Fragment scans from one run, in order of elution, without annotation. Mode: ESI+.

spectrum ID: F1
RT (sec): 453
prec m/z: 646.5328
Peak m/z  int
346.269   100
345.236   62
347.274   14
193.075   4
343.174   4
345.143   4
151.079   3
324.284   3
290.144   3
348.276   3
349.128   3
363.239   3
347.196   3
181.084   2
254.241   2
328.132   2
197.076   2
252.089   2

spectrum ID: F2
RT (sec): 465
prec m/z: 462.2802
Peak m/z  int
165.090   100
181.121   12
166.094   12
462.281   8
205.122   8
208.130   8
179.103   6
149.016   5
121.102   4
137.094   4
177.091   4
192.176   4
123.117   4
279.116   4
99.044    4
91.052    4
402.257   4
123.036   3

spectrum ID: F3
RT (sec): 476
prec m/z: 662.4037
Peak m/z  int
414.299   100
339.266   45
415.299   38
201.163   31
158.080   15
175.146   14
321.263   13
189.163   11
147.118   10
177.128   10
309.129   10
266.170   9
238.144   9
203.177   9
215.176   8
252.161   8
416.308   7
159.083   7

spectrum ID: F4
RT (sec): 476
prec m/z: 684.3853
Peak m/z  int
454.289   100
684.395   78
455.299   19
329.158   13
197.080   10
355.179   9
414.290   8
179.064   8
176.151   8
365.178   7
397.184   7
133.080   7
293.174   7
308.202   7
327.145   7
379.271   6
406.218   6
191.065   6

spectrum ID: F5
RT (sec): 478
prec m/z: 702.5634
Peak m/z  int
348.286   100
377.264   51
349.288   19
378.269   8
379.269   3

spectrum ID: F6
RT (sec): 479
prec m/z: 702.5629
Peak m/z  int
348.285   100
377.264   44
349.288   17
378.272   9
137.056   3
181.082   2
379.134   2
123.042   2

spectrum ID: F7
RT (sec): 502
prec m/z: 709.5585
Peak m/z  int
353.264   100
379.281   79
354.274   24
380.285   12
353.156   11
209.077   9
209.117   8
319.147   7
351.182   6
147.999   5
251.122   5
197.081   5
368.193   5
228.141   5
255.114   5
369.202   5
165.121   4
265.104   4

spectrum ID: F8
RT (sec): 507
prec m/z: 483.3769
Peak m/z  int
483.378   100
481.359   14
265.135   11
195.101   9
193.081   8
109.107   6
382.194   6
321.165   6
319.110   6
147.120   6
189.168   5
205.080   5
453.359   5
107.091   5
166.075   5
250.108   5
295.140   5
227.094   5

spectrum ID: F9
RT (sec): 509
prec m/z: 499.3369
Peak m/z  int
499.332   100
165.091   41
193.083   12
181.116   11
140.068   11
181.081   10
137.056   9
197.109   8
195.064   8
267.116   7
197.081   7
237.099   6
261.190   6
311.140   6
209.086   6
223.092   6
467.230   5
179.106   5

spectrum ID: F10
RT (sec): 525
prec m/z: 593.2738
Peak m/z  int
593.276   100
533.252   28
534.258   16
460.218   10
590.363   8
591.357   6
461.227   5
505.215   4
519.242   4
262.145   4
217.105   3
237.110   3
253.108   3
280.149   3
281.150   3
137.057   3
193.082   3
237.149   3

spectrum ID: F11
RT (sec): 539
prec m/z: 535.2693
Peak m/z  int
535.264   100
507.265   15
506.231   12
197.075   10
423.193   10
447.211   9
435.251   9
448.216   9
489.265   7
237.124   7
267.029   6
140.077   6
253.103   6
279.116   6
376.326   6
276.199   6
375.247   6
313.180   6

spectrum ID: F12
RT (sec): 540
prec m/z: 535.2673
Peak m/z  int
535.268   100
508.275   13
507.273   13
193.079   9
255.123   8
179.067   8
125.025   7
163.075   7
181.083   7
448.260   6
421.235   6
533.262   6
435.250   6
445.369   6
532.375   6
305.134   6
533.293   6
293.142   6

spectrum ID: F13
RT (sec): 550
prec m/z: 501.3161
Peak m/z  int
501.313   100
195.098   11
181.084   10
144.114   9
333.208   8
123.037   8
251.138   7
175.108   7
163.109   7
110.071   7
109.100   7
178.099   6
321.162   6
151.147   6
316.142   6
165.053   6
177.088   6
155.066   5

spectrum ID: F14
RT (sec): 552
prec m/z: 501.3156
Peak m/z  int
501.313   100
99.044    9
183.064   7
111.047   7
169.092   6
249.109   6
137.055   5
149.062   5
194.983   5
170.046   5
112.119   5
151.074   5
165.054   5
474.390   5
108.054   5
125.048   5
227.084   5
313.176   5

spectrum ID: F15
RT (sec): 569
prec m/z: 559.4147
Peak m/z  int
177.089   100
193.121   24
137.058   17
183.060   12
249.109   11
197.075   10
309.206   10
179.104   10
199.093   9
195.065   9
281.170   9
277.146   9
124.084   8
253.133   8
267.127   8
181.081   8
433.224   8
252.137   8

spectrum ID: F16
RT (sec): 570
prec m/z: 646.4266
Peak m/z  int
646.425   100
234.145   30
280.153   24
586.400   24
644.418   17
225.108   11
534.305   11
329.151   10
302.136   10
422.175   9
474.280   9
320.146   9
123.040   8
262.147   8
137.057   7
207.137   7
587.402   7
256.131   6

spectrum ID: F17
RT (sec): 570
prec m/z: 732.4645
Peak m/z  int
732.468   100
306.168   33
730.447   18
184.076   16
346.164   15
255.122   13
295.157   13
163.111   12
179.102   12
260.160   12
670.454   12
223.090   10
205.083   10
366.199   10
273.157   9
237.107   9
383.205   9
279.142   8

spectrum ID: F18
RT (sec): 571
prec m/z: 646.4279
Peak m/z  int
646.428   100
280.152   26
586.410   22
534.304   20
234.148   18
644.414   16
474.278   15
262.141   10
587.417   9
123.040   9
584.399   8
323.153   6
536.312   6
235.153   6
256.132   6
164.081   5
255.120   5
209.077   5

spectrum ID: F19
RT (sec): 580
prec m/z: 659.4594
Peak m/z  int
659.455   100
353.205   16
269.149   13
547.323   11
599.439   10
334.124   8
417.264   8
265.105   7
547.355   7
123.041   6
125.093   6
137.055   6
359.147   6
181.083   6
179.071   6
548.337   5
385.183   5
577.454   5

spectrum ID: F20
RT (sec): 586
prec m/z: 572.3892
Peak m/z  int
572.392   100
512.367   55
248.125   39
460.262   38
266.133   34
400.246   29
177.090   27
202.122   23
267.141   19
401.256   18
288.123   17
123.042   16
181.083   16
255.122   15
317.171   15
220.129   14
245.141   13
515.443   13

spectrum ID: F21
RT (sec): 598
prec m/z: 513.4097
Peak m/z  int
513.409   100
193.081   15
253.104   6
253.141   5
249.140   4
301.124   4
271.159   4
281.132   4
207.128   4
121.069   4
221.121   4
182.086   4
154.096   4
208.140   4
494.334   4
181.082   4
163.104   3
381.185   3

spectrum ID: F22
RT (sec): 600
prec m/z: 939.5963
Peak m/z  int
939.592   100
528.303   10
582.245   7
219.175   6
263.079   5
693.343   5
416.170   5
694.388   5
620.275   5
445.253   4
221.155   4
471.243   4
405.233   4
369.220   4
750.401   4
415.175   4
472.234   4
581.218   4

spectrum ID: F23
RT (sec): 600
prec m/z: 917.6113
Peak m/z  int
527.298   100
415.174   91
471.236   90
581.236   57
637.300   35
528.302   33
472.241   30
693.364   23
731.418   23
563.225   21
416.177   21
619.287   20
582.243   17
675.355   15
749.430   15
638.303   13
564.224   10
732.413   10

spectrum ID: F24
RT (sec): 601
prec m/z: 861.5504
Peak m/z  int
415.172   100
471.233   75
527.295   72
581.234   30
528.303   29
416.176   28
472.238   26
563.227   25
731.410   15
675.347   12
619.282   11
637.292   11
564.223   8
582.232   8
149.059   8
583.237   6
676.357   6
583.357   5

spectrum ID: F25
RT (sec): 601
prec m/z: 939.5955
Peak m/z  int
939.605   100
472.249   11
528.305   6
638.314   6
751.441   6
694.366   5
750.431   5
527.294   5
637.308   4
695.378   4
582.244   4
732.427   4
807.510   3
416.182   3
253.102   3
473.242   3
489.237   3
251.130   3

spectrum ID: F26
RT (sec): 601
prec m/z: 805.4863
Peak m/z  int
415.174   100
471.230   69
527.294   62
472.238   28
416.174   27
563.225   17
675.353   13
528.314   12
528.292   10
581.233   8
582.227   8
619.277   8
163.111   8
731.421   7
732.407   7
149.059   7
147.083   6
417.178   6

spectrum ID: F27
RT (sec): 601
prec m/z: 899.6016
Peak m/z  int
899.601   100
219.173   57
220.174   11
287.161   7
593.397   6
327.174   6
327.133   5
427.201   5
529.434   5
227.102   4
307.207   4
897.568   4
207.101   4
335.220   4
175.055   4
383.150   4
626.437   4
681.443   4

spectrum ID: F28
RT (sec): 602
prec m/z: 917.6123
Peak m/z  int
527.298   100
415.172   91
471.235   84
581.235   47
637.296   39
528.300   31
472.239   29
675.349   24
582.238   21
416.175   21
693.357   20
563.224   18
619.291   18
731.418   14
638.304   12
732.420   10
583.353   9
676.353   8

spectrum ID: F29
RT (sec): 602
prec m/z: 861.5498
Peak m/z  int
415.173   100
527.297   64
471.237   62
581.236   27
472.238   23
619.289   20
563.226   17
731.420   15
675.339   14
416.176   13
582.237   13
637.302   12
583.359   10
528.297   10
693.355   8
638.304   8
417.183   7
205.121   7

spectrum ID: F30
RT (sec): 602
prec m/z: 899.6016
Peak m/z  int
899.598   100
219.173   44
220.175   12
501.212   7
545.223   6
511.320   6
329.153   6
442.202   6
361.173   6
270.141   6
527.386   6
137.057   6
180.073   5
485.437   5
195.089   5
209.081   5
127.043   5
182.086   5

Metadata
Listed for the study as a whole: Homo sapiens, Bacteria
Instrument: Orbitrap Fusion
Preparation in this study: Fecal samples; TMT MS3 quantitative proteomics on Orbitrap Fusion; metabolomics by LC-MS/MS on Bruker Maxis qTOF.
Project: UC Severity Multiomics MSV000082094
Keywords: Ulcerative Colitis, Metaproteomics, Quantitative Proteomics
